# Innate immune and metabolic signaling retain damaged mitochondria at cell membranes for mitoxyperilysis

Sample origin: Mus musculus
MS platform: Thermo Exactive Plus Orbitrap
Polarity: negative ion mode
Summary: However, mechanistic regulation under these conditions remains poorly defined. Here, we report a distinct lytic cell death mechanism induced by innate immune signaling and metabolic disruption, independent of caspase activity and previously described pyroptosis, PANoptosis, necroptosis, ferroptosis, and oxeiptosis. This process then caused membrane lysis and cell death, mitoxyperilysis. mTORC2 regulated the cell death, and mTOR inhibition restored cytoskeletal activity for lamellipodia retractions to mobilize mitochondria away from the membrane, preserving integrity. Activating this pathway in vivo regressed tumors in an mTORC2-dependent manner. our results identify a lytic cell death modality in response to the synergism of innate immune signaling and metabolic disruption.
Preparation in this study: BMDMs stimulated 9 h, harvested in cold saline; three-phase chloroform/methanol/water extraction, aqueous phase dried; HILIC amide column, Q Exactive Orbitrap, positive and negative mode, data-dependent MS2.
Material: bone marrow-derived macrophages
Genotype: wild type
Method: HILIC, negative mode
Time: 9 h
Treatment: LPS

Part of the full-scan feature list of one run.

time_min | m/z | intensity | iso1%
41.95 | 112.040 | 5.4e4 | -
41.95 | 115.051 | 5.2e4 | -
41.95 | 164.047 | 5.0e4 | -
41.95 | 166.062 | 4.6e4 | -
41.95 | 110.025 | 4.6e4 | -
41.95 | 150.031 | 4.5e4 | -
41.95 | 126.031 | 4.2e4 | -
41.95 | 138.031 | 4.1e4 | -
41.95 | 119.025 | 4.1e4 | -
41.99 | 106.041 | 7.9e5 | 3
41.99 | 109.041 | 7.6e5 | -
41.99 | 311.169 | 7.5e5 | -
41.99 | 325.184 | 7.1e5 | -
41.99 | 213.186 | 6.2e5 | 10
41.99 | 265.148 | 5.8e5 | -
41.99 | 297.244 | 5.6e5 | 15
41.99 | 114.936 | 3.9e5 | -
41.99 | 91.030 | 3.1e5 | -
41.99 | 377.237 | 2.5e5 | -
41.99 | 299.259 | 2.5e5 | -
41.99 | 116.935 | 2.0e5 | -
41.99 | 148.052 | 1.2e5 | -
41.99 | 295.228 | 1.1e5 | -
41.99 | 121.041 | 9.2e4 | -
41.99 | 140.047 | 7.7e4 | -
41.99 | 124.052 | 7.4e4 | -
41.99 | 239.970 | 7.4e4 | -
41.99 | 250.145 | 6.9e4 | -
41.99 | 130.041 | 6.7e4 | -
41.99 | 225.186 | 5.3e4 | -
41.99 | 285.243 | 4.9e4 | -
41.99 | 123.056 | 4.9e4 | -
42.04 | 416.022 | 1.0e6 | 9
42.04 | 166.984 | 8.7e5 | 2
42.04 | 241.217 | 8.2e5 | 13
42.04 | 281.248 | 5.1e5 | 16
42.04 | 339.200 | 5.0e5 | -
42.04 | 269.248 | 2.9e5 | 15
42.04 | 253.217 | 1.8e5 | -
42.04 | 227.005 | 1.3e5 | -
42.04 | 151.040 | 1.2e5 | -
42.04 | 341.270 | 9.9e4 | -
42.04 | 223.028 | 8.3e4 | -
42.04 | 351.221 | 7.6e4 | -
42.04 | 473.283 | 7.6e4 | -
42.04 | 132.057 | 7.2e4 | -
42.04 | 267.233 | 6.9e4 | -
42.04 | 120.057 | 5.5e4 | -
42.04 | 325.275 | 4.6e4 | -
42.08 | 352.213 | 2.1e5 | -
42.08 | 196.984 | 1.3e5 | -
42.08 | 235.121 | 1.2e5 | -
42.08 | 167.983 | 6.9e4 | -
42.08 | 208.098 | 6.3e4 | -
42.08 | 297.280 | 4.2e4 | -
42.08 | 295.264 | 4.2e4 | -
42.12 | 428.874 | 5.2e4 | -
42.12 | 430.871 | 4.7e4 | -
42.16 | 233.155 | 4.0e5 | 10
42.16 | 274.181 | 3.9e5 | -
42.16 | 215.051 | 2.2e5 | 12
42.16 | 233.028 | 1.4e5 | -
42.16 | 138.860 | 1.2e5 | -
42.16 | 206.155 | 1.1e5 | -
42.16 | 162.893 | 7.7e4 | -
42.16 | 160.893 | 6.1e4 | -
42.16 | 154.062 | 5.2e4 | -
42.16 | 168.981 | 4.2e4 | -
42.16 | 173.957 | 4.2e4 | -
42.20 | 482.254 | 1.3e5 | 54
42.20 | 205.160 | 8.6e4 | 13
42.20 | 470.254 | 8.3e4 | 53
42.20 | 483.262 | 7.5e4 | 53
42.20 | 144.045 | 5.1e4 | -
42.20 | 238.877 | 4.9e4 | -
42.24 | 225.796 | 5.1e5 | -
42.24 | 196.994 | 2.2e5 | -
42.24 | 212.835 | 2.0e5 | -
42.24 | 247.843 | 1.9e5 | -
42.24 | 214.833 | 1.8e5 | -
42.24 | 307.077 | 8.0e4 | 17
42.24 | 240.871 | 7.1e4 | -
42.24 | 471.262 | 6.7e4 | -
42.24 | 216.830 | 6.1e4 | -
42.24 | 156.895 | 4.4e4 | -
42.29 | 221.801 | 7.5e5 | -
42.29 | 245.845 | 1.9e5 | -
42.29 | 227.794 | 7.9e4 | -
42.29 | 289.087 | 6.2e4 | 19
42.29 | 249.840 | 5.9e4 | -
42.29 | 105.955 | 5.7e4 | -
42.29 | 236.879 | 5.3e4 | -
42.29 | 159.894 | 5.1e4 | -
42.29 | 238.870 | 5.0e4 | -
42.29 | 312.731 | 4.5e4 | -
42.29 | 306.076 | 4.4e4 | -
42.33 | 391.289 | 6.0e5 | 18
42.33 | 232.925 | 5.9e4 | -
42.33 | 234.872 | 4.4e4 | -
42.33 | 237.871 | 4.4e4 | -
42.37 | 220.971 | 1.0e5 | -
42.45 | 166.833 | 8.5e4 | -
42.45 | 441.263 | 5.4e4 | -
42.45 | 210.932 | 4.3e4 | -
42.49 | 465.307 | 3.4e5 | 20
42.53 | 158.847 | 2.2e5 | -
42.53 | 208.935 | 9.8e4 | -
42.53 | 161.843 | 8.1e4 | -
42.58 | 163.840 | 6.5e4 | -
42.62 | 222.968 | 4.4e4 | -
42.66 | 94.981 | 7.3e5 | -
42.66 | 843.994 | 9.4e4 | 51
42.70 | 813.981 | 9.2e4 | 91
42.74 | 76.970 | 1.1e5 | -
42.74 | 236.177 | 4.8e4 | -
42.79 | 844.495 | 8.0e4 | 60
42.83 | 788.549 | 8.1e4 | 52
42.87 | 164.839 | 4.2e4 | -
43.16 | 710.317 | 4.4e4 | 32
43.37 | 738.348 | 5.8e4 | -
43.46 | 189.858 | 7.5e5 | -
43.46 | 141.868 | 5.7e5 | -
43.46 | 143.865 | 3.3e5 | -
43.50 | 185.866 | 5.4e4 | -
43.54 | 191.855 | 8.0e4 | -
43.58 | 259.816 | 6.9e4 | -
43.58 | 168.887 | 4.2e4 | -
43.63 | 216.877 | 4.0e4 | -
43.67 | 214.880 | 1.5e5 | -
43.67 | 766.381 | 7.2e4 | 33
43.71 | 216.880 | 4.7e4 | -
43.75 | 245.895 | 6.6e4 | -
43.79 | 257.819 | 2.6e5 | -
43.79 | 197.808 | 2.2e5 | -
43.79 | 195.811 | 1.5e5 | -
43.79 | 199.805 | 8.5e4 | -
43.79 | 219.845 | 4.0e4 | -
43.84 | 255.822 | 2.7e5 | -
43.88 | 243.899 | 1.8e5 | -
